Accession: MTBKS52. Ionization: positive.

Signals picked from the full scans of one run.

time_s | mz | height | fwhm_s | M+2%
350 | 186.959 | 3.5e1 | 6 | -
350 | 223.991 | 7.1e0 | 4 | -
350 | 155.002 | 3.4e1 | 23 | -
351 | 227.029 | 1.8e1 | 4 | -
351 | 169.983 | 2.0e1 | 3 | -
351 | 1544.254 | 6.1e0 | 3 | -
352 | 111.983 | 1.7e1 | 4 | -
352 | 269.070 | 1.6e1 | 3 | -
352 | 100.009 | 6.1e0 | 5 | -
352 | 140.954 | 5.1e0 | 5 | -
353 | 115.968 | 1.5e1 | 5 | -
353 | 171.156 | 1.0e1 | 5 | -
354 | 145.931 | 8.1e0 | 4 | -
355 | 112.965 | 1.1e1 | 3 | -
355 | 114.974 | 1.1e1 | 5 | -
355 | 147.972 | 5.1e0 | 4 | -
356 | 527.148 | 1.0e1 | 4 | -
356 | 1288.471 | 7.7e0 | 5 | -
356 | 341.142 | 1.4e1 | 3 | -
357 | 258.900 | 7.1e0 | 4 | -
357 | 493.142 | 8.1e0 | 4 | -
358 | 112.016 | 2.5e1 | 16 | -
358 | 111.982 | 2.2e1 | 4 | -
359 | 145.938 | 9.1e0 | 3 | -
359 | 159.970 | 1.1e1 | 6 | -
360 | 115.967 | 1.5e1 | 5 | -
360 | 114.968 | 1.2e1 | 7 | -
360 | 241.890 | 1.1e1 | 5 | -
361 | 186.960 | 2.9e1 | 3 | -
361 | 111.519 | 1.0e1 | 4 | -
362 | 158.008 | 1.8e1 | 8 | -
362 | 172.003 | 9.9e0 | 4 | -
363 | 112.963 | 1.4e1 | 5 | -
364 | 143.963 | 1.0e1 | 5 | -
364 | 100.015 | 6.1e0 | 5 | -
365 | 659.196 | 3.9e1 | 4 | -
365 | 112.018 | 2.5e1 | 14 | -
365 | 201.013 | 2.2e1 | 9 | -
365 | 182.988 | 1.9e1 | 7 | -
365 | 142.965 | 1.3e1 | 4 | -
